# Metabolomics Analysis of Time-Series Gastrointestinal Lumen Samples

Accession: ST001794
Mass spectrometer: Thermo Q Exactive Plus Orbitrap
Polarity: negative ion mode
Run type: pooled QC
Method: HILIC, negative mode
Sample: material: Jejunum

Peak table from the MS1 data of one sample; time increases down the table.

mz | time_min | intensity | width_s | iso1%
112.9839 | 3.50 | 4.6e5 | 14 | 4
116.9268 | 3.50 | 3.4e5 | 14 | -
101.9321 | 3.50 | 2.2e5 | 4 | -
229.0471 | 3.50 | 9.2e4 | 6 | -
211.0598 | 3.50 | 8.8e4 | 12 | -
173.0439 | 3.51 | 2.8e5 | 6 | 9
239.0761 | 3.53 | 2.1e5 | 5 | 10
193.0702 | 3.53 | 8.7e4 | 5 | -
313.0683 | 3.53 | 5.8e5 | 7 | 12
84.0074 | 3.54 | 2.0e5 | 3 | -
315.0652 | 3.55 | 1.8e5 | 7 | -
65.0129 | 3.57 | 2.8e5 | 11 | -
101.9321 | 3.59 | 2.1e5 | 2 | -
84.0074 | 3.59 | 1.4e5 | 3 | -
515.3026 | 3.60 | 3.1e5 | 12 | -
134.8929 | 3.60 | 1.2e5 | 4 | -
236.0915 | 3.61 | 1.2e5 | 11 | 14
243.0628 | 3.61 | 4.1e5 | 6 | 9
84.0074 | 3.62 | 2.6e5 | 1 | -
101.9321 | 3.62 | 2.1e5 | 3 | -
184.9843 | 3.62 | 1.3e5 | 12 | -
257.0655 | 3.62 | 1.2e5 | 10 | -
254.0951 | 3.62 | 1.8e5 | 6 | 17
245.0599 | 3.63 | 1.3e5 | 6 | -
173.0803 | 3.64 | 1.7e5 | 6 | -
155.0333 | 3.64 | 1.2e5 | 7 | -
243.1338 | 3.64 | 1.3e5 | 9 | 14
465.3202 | 3.64 | 1.1e5 | 9 | 29
84.0074 | 3.65 | 2.3e5 | 7 | -
85.0027 | 3.66 | 1.2e5 | 3 | -
101.9321 | 3.67 | 2.1e5 | 4 | -
91.0020 | 3.70 | 7.0e5 | 1 | -
85.0027 | 3.71 | 1.1e5 | 1 | -
133.0489 | 3.72 | 3.6e5 | 1 | -
101.9321 | 3.72 | 2.0e5 | 2 | -
134.8929 | 3.72 | 1.1e5 | 5 | -
159.0646 | 3.72 | 9.9e4 | 6 | -
197.0441 | 3.73 | 1.6e5 | 8 | 10
132.8661 | 3.74 | 2.9e5 | 1 | -
221.0442 | 3.74 | 9.3e4 | 7 | -
65.0129 | 3.74 | 3.5e5 | 16 | -
173.0440 | 3.75 | 1.2e5 | 7 | -
85.0027 | 3.76 | 1.1e5 | 3 | -
137.0339 | 3.77 | 3.4e5 | 3 | 7
222.9904 | 3.78 | 1.1e5 | 10 | -
101.9321 | 3.78 | 2.0e5 | 2 | -
132.8661 | 3.78 | 3.0e5 | 2 | -
504.2481 | 3.78 | 1.1e5 | 23 | -
132.8661 | 3.80 | 2.9e5 | 1 | -
509.2849 | 3.80 | 1.4e5 | 20 | 27
514.2765 | 3.80 | 1.1e5 | 21 | 33
244.0814 | 3.80 | 9.9e4 | 9 | 13
144.9218 | 3.81 | 4.8e5 | 6 | -
482.2660 | 3.81 | 3.3e5 | 21 | 28
134.8933 | 3.81 | 1.1e5 | 2 | -
98.9375 | 3.81 | 9.7e4 | 13 | -
84.0074 | 3.84 | 2.2e5 | 9 | -
116.0237 | 3.84 | 1.3e5 | 103 | -
96.9584 | 3.84 | 1.2e5 | 11 | -
140.9844 | 3.85 | 9.1e4 | 23 | -
431.1906 | 3.86 | 1.2e5 | 15 | -
167.8351 | 3.87 | 2.3e5 | 4 | -
132.8663 | 3.87 | 2.7e5 | 1 | -
103.0384 | 3.88 | 1.6e5 | 20 | -
132.8661 | 3.89 | 3.0e5 | 1 | -
144.9218 | 3.89 | 5.1e5 | 9 | -
257.0656 | 3.89 | 1.8e5 | 9 | 13
132.8662 | 3.90 | 3.2e5 | 3 | -
167.8351 | 3.91 | 2.6e5 | 7 | -
84.0074 | 3.91 | 1.6e5 | 1 | -
116.9192 | 3.92 | 1.2e5 | 90 | 9
236.0552 | 3.93 | 2.4e5 | 9 | -
65.0129 | 3.95 | 3.1e5 | 5 | -
85.0027 | 3.95 | 1.3e5 | 51 | -
92.9263 | 3.95 | 1.1e5 | 4 | -
84.0075 | 3.96 | 2.0e5 | 10 | -
140.0085 | 3.97 | 2.1e5 | 8 | -
168.0286 | 3.97 | 4.2e5 | 7 | 8
101.9321 | 3.98 | 2.2e5 | 6 | -
134.8929 | 3.98 | 1.3e5 | 12 | -
253.0705 | 3.98 | 1.0e5 | 12 | -
144.9218 | 3.98 | 5.3e5 | 22 | -
421.1620 | 3.99 | 9.8e4 | 15 | -
132.8662 | 4.00 | 3.1e5 | 4 | -
65.0129 | 4.01 | 2.0e5 | 2 | -
65.0129 | 4.04 | 2.9e5 | 4 | -
92.9263 | 4.04 | 1.5e5 | 13 | -
94.9234 | 4.04 | 9.7e4 | 15 | -
167.8351 | 4.05 | 2.7e5 | 10 | -
122.0230 | 4.05 | 1.8e5 | 8 | -
132.8662 | 4.06 | 3.3e5 | 1 | -
73.0279 | 4.06 | 2.0e5 | 2 | -
239.0546 | 4.06 | 8.7e4 | 9 | -
101.9321 | 4.08 | 2.2e5 | 7 | 7
134.8930 | 4.08 | 1.5e5 | 24 | -
297.1518 | 4.08 | 1.2e5 | 19 | 21
220.0601 | 4.08 | 1.2e5 | 9 | 15
98.9375 | 4.08 | 9.6e4 | 16 | -
174.9764 | 4.10 | 1.8e5 | 7 | -
99.0071 | 4.10 | 3.0e5 | 1 | 6
